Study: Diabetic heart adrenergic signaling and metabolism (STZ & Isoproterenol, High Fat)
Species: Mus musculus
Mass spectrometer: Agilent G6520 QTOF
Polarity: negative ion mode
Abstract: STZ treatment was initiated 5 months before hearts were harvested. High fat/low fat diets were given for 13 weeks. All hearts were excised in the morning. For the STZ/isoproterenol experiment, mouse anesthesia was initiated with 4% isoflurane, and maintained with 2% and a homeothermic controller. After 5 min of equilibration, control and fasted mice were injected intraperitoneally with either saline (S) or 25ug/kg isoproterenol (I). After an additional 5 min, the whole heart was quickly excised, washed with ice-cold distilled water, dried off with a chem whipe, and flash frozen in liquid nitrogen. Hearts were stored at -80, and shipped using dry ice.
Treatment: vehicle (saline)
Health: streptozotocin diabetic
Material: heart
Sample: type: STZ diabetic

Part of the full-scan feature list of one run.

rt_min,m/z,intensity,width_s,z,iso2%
26.70,618.322,9.9e2,18,-,-
26.70,783.386,8.6e2,12,-,-
26.70,505.261,8.5e2,8,-,-
26.70,460.270,8.3e2,11,-,-
26.72,433.276,4.0e3,35,1,-
26.72,407.262,2.1e3,47,-,-
26.72,617.329,1.6e3,16,-,-
26.72,697.330,1.1e3,16,-,-
26.72,501.248,9.8e2,42,-,-
26.73,487.265,2.2e3,33,-,-
26.73,699.360,1.4e3,14,-,-
26.73,416.251,1.1e3,48,-,-
26.73,765.343,9.4e2,11,-,-
26.75,673.340,1.5e3,28,1,-
26.75,435.264,1.1e3,26,-,-
26.77,242.164,9.2e2,12,-,-
26.77,330.900,8.6e2,4,-,-
26.78,643.337,1.3e3,9,-,-
26.78,309.088,1.1e3,19,-,-
26.78,268.888,8.6e2,28,-,-
26.80,157.113,2.5e3,11,-,-
26.80,423.252,9.1e2,27,-,-
26.81,259.909,1.4e3,47,-,-
26.81,459.283,1.2e3,20,-,-
26.81,230.974,1.1e3,12,-,-
26.85,447.254,1.5e3,32,-,-
26.85,393.013,9.0e2,11,-,-
26.85,663.320,8.3e2,29,-,-
26.86,563.235,1.7e3,16,1,-
26.86,679.193,1.6e3,7,1,53
26.86,563.096,1.2e3,9,1,-
26.86,402.994,1.0e3,13,-,-
26.86,661.323,8.4e2,12,-,-
26.88,565.252,3.6e3,14,-,-
26.88,489.257,1.4e3,14,-,-
26.88,447.257,1.3e3,41,-,-
26.88,428.991,1.0e3,8,-,-
26.88,174.048,9.6e2,54,-,-
26.90,171.128,2.4e3,15,-,-
26.90,473.256,8.2e2,11,-,-
